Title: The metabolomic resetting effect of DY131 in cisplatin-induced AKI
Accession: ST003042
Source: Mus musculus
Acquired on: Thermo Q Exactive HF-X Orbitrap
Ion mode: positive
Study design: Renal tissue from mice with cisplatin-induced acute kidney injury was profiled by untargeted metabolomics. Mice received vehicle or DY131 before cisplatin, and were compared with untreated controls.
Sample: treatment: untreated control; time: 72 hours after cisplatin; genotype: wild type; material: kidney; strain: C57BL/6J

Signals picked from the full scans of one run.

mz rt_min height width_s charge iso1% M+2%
186.2 2.92 1.3e5 10 - - -
239.1 2.92 1.2e5 4 - - -
89.1 2.92 9.5e4 6 - - -
199.0 2.94 3.4e5 27 - - -
208.2 2.94 2.5e5 13 - - -
577.5 2.94 1.1e5 3 - - -
690.5 2.95 2.5e5 4 - - -
126.1 2.95 2.4e5 13 - - -
153.1 2.95 1.3e5 6 - - -
509.3 2.95 9.6e4 5 - - -
141.1 2.95 7.6e4 4 - - -
256.3 2.97 2.6e5 5 - - -
206.1 2.97 2.4e5 7 - - -
678.5 2.97 2.0e5 4 - - -
124.1 2.97 2.0e5 5 - - -
140.1 2.97 1.9e5 10 - - -
211.1 2.97 1.7e5 6 - - -
188.1 2.97 1.5e5 5 - - -
288.3 2.97 1.4e5 4 - - -
384.1 2.97 1.4e5 4 - - -
627.5 2.97 1.2e5 5 - - -
167.1 2.97 9.5e4 5 - - -
143.1 2.97 9.4e4 6 - - -
253.1 2.98 1.4e5 6 - - -
113.0 2.98 1.3e5 4 - - -
170.1 2.98 8.8e4 4 - - -
285.1 3.00 3.1e5 9 - - -
99.1 3.00 2.3e5 5 - - -
97.1 3.00 2.0e5 10 - - -
337.1 3.00 1.8e5 6 - - -
140.0 3.00 1.8e5 11 - - -
286.1 3.00 1.7e5 3 - - -
824.6 3.00 1.2e5 5 - - -
154.1 3.01 2.5e5 4 - - -
88.1 3.01 1.7e5 9 - - -
247.1 3.03 3.1e5 23 - - -
94.0 3.10 3.4e5 7 - - -
109.1 3.12 2.9e5 4 - - -
126.1 3.14 2.7e5 14 - - -
157.0 3.16 2.3e5 6 - - -
113.0 3.17 3.1e5 8 - - -
154.0 3.19 2.1e5 5 - - -
192.0 3.21 1.0e5 10 - - -
210.0 3.21 9.9e4 4 - - -
239.1 3.22 3.2e5 5 - - -
121.0 3.22 1.0e5 5 - - -
194.1 3.22 1.0e5 15 - - -
834.6 3.22 9.3e4 8 - - -
207.1 3.22 8.2e4 25 - - -
118.1 3.22 8.1e4 10 - - -
764.5 3.22 7.4e4 8 - - -
326.1 3.24 1.7e5 17 - - -
97.0 3.24 1.6e5 15 - - -
757.6 3.24 1.3e5 5 - - -
740.5 3.24 1.0e5 12 - - -
151.1 3.24 7.4e4 13 - - -
175.0 3.24 6.3e4 7 - - -
142.1 3.24 6.0e4 5 - - -
746.6 3.24 5.8e4 5 - - -
212.1 3.24 5.7e4 15 - - -
353.2 3.25 6.0e4 5 - - -
169.1 3.27 2.8e5 17 - - -
729.6 3.27 1.8e5 7 1 56 -
303.1 3.27 1.3e5 15 - - -
187.1 3.27 7.0e4 11 - - -
554.3 3.28 2.8e5 4 - - -
147.0 3.28 2.5e5 20 - - -
722.5 3.28 1.4e5 5 - - -
80.0 3.28 1.2e5 7 - - -
74.1 3.28 1.1e5 18 - - -
482.4 3.28 9.7e4 5 - - -
256.1 3.30 1.4e5 17 - - -
530.3 3.30 1.3e5 5 - - -
722.0 3.30 1.1e5 5 - - -
279.2 3.30 1.1e5 5 - - -
120.1 3.30 9.5e4 16 - - -
240.3 3.30 7.3e4 5 - - -
742.5 3.30 6.7e4 5 - - -
739.5 3.30 6.5e4 5 - - -
163.1 3.30 6.4e4 7 - - -
220.0 3.31 3.0e5 9 - - -
391.8 3.31 2.2e5 6 - - -
140.1 3.31 1.8e5 12 - - -
343.3 3.31 1.4e5 5 - - -
392.3 3.31 1.0e5 5 - - -
238.1 3.31 8.2e4 5 - - -
248.1 3.31 7.7e4 6 - - -
264.1 3.33 3.4e5 4 - - -
723.1 3.33 1.1e5 9 - - -
209.1 3.33 1.0e5 22 - - -
96.0 3.33 9.2e4 18 - - -
193.1 3.33 7.3e4 11 - - -
167.0 3.34 1.8e5 15 - - -
288.3 3.34 1.5e5 16 - - -
201.0 3.34 1.4e5 20 - - -
100.1 3.34 1.3e5 13 - - -
143.1 3.34 9.5e4 17 - - -
199.1 3.34 8.8e4 13 - - -
174.1 3.36 3.5e5 4 - - -
83.1 3.36 2.7e5 23 - - -
223.1 3.36 1.5e5 23 - - -
195.0 3.36 1.0e5 17 - - -
225.0 3.36 7.9e4 12 - - -
766.5 3.36 5.0e4 8 - - -
317.2 3.37 3.4e5 5 - - -
358.2 3.37 1.9e5 5 - - -
170.1 3.37 9.0e4 21 - - -
95.1 3.37 8.8e4 14 - - -
155.1 3.37 4.8e4 13 - - -
158.1 3.39 3.3e5 5 - - -
88.0 3.39 2.3e5 14 - - -
801.6 3.39 1.2e5 6 - - -
149.1 3.39 5.2e4 11 - - -
168.1 3.39 4.6e4 5 - - -
285.1 3.40 2.5e5 19 - - -
198.1 3.40 2.1e5 5 - - -
126.1 3.40 1.6e5 13 - - -
242.1 3.40 1.1e5 10 - - -
396.2 3.40 8.5e4 4 - - -
391.2 3.40 6.5e4 8 - - -
590.3 3.40 5.6e4 5 - - -
777.1 3.40 4.8e4 4 - - -
464.4 3.42 2.4e5 5 - - -
211.1 3.42 2.1e5 12 - - -
214.1 3.42 1.7e5 12 - - -
462.4 3.42 1.0e5 4 - - -
118.1 3.42 7.0e4 5 - - -
97.1 3.43 1.5e5 6 - - -
328.2 3.43 9.3e4 20 - - -
228.1 3.43 6.3e4 15 - - -
256.3 3.45 1.0e5 20 - - -
741.5 3.46 2.9e5 7 1 52 -
156.1 3.46 1.2e5 5 - - -
245.2 3.46 1.2e5 7 - - -
722.5 3.48 3.4e5 5 - - -
140.0 3.48 3.1e5 22 - - -
86.1 3.48 3.0e5 28 - - -
721.5 3.48 2.6e5 5 - - -
723.0 3.48 2.5e5 5 - - -
722.0 3.48 2.0e5 4 - - -
392.3 3.48 1.9e5 5 - - -
434.3 3.48 1.6e5 5 - - -
383.8 3.48 1.5e5 4 - - -
739.5 3.48 1.4e5 6 - - -
390.8 3.49 1.8e5 5 - - -
391.3 3.49 1.1e5 5 - - -
860.6 3.51 3.5e5 5 - - -
144.0 3.52 2.9e5 6 - - -
408.3 3.52 2.8e5 4 - - -
508.4 3.52 2.5e5 9 - - -
122.5 3.52 1.3e5 26 - - -
608.5 3.54 2.5e5 4 - - -
302.2 3.54 1.3e5 3 - - -
312.1 3.54 7.3e4 4 - - -
163.0 3.54 6.7e4 6 - - -
226.2 3.55 2.3e5 5 - - -
230.1 3.55 2.1e5 5 - - -
180.1 3.55 7.0e4 9 - - -
248.1 3.55 5.0e4 4 - - -
74.1 3.55 4.7e4 5 - - -
344.3 3.57 3.3e5 4 - - -
580.4 3.57 3.0e5 4 - - -
609.5 3.57 2.6e5 3 - - -
504.3 3.57 1.9e5 6 - - -
194.2 3.57 7.9e4 9 - - -
466.3 3.60 3.5e5 5 - - -
885.5 3.60 1.6e5 5 - - -
120.1 3.60 1.3e5 7 - - -
315.1 3.61 2.8e5 9 - - -
269.2 3.61 4.7e4 4 - - -
834.5 3.63 2.3e5 9 - - -
721.6 3.63 1.3e5 4 - - -
462.3 3.64 1.8e5 4 - - -
141.1 3.66 2.5e5 5 - - -
333.1 3.67 1.5e5 14 - - -
274.2 3.69 2.9e5 4 - - -
337.3 3.69 1.8e5 4 - - -
75.4 3.69 5.1e4 7 - - -
313.3 3.72 1.4e5 4 - - -
762.5 3.73 2.6e5 5 1 50 -
604.5 3.73 1.4e5 8 - - -
554.4 3.73 1.1e5 4 - - -
760.5 3.75 1.9e5 6 - - -
577.5 3.75 1.5e5 7 - - -
761.5 3.75 1.5e5 5 - - -
216.1 3.75 1.2e5 4 - - -
341.3 3.76 3.0e5 5 - - -
339.3 3.76 1.7e5 7 - - -
311.1 3.76 1.1e5 4 - - -
504.3 3.78 2.3e5 3 - - -
122.5 3.78 6.9e4 8 - - -
333.1 3.79 1.1e5 8 - - -
254.1 3.79 7.6e4 6 - - -
200.0 3.79 5.7e4 9 - - -
284.1 3.79 4.5e4 7 - - -
227.2 3.79 3.9e4 8 - - -
412.3 3.81 2.0e5 4 - - -
173.1 3.81 4.8e4 9 - - -
255.1 3.81 4.5e4 6 - - -
195.0 3.81 4.1e4 7 - - -
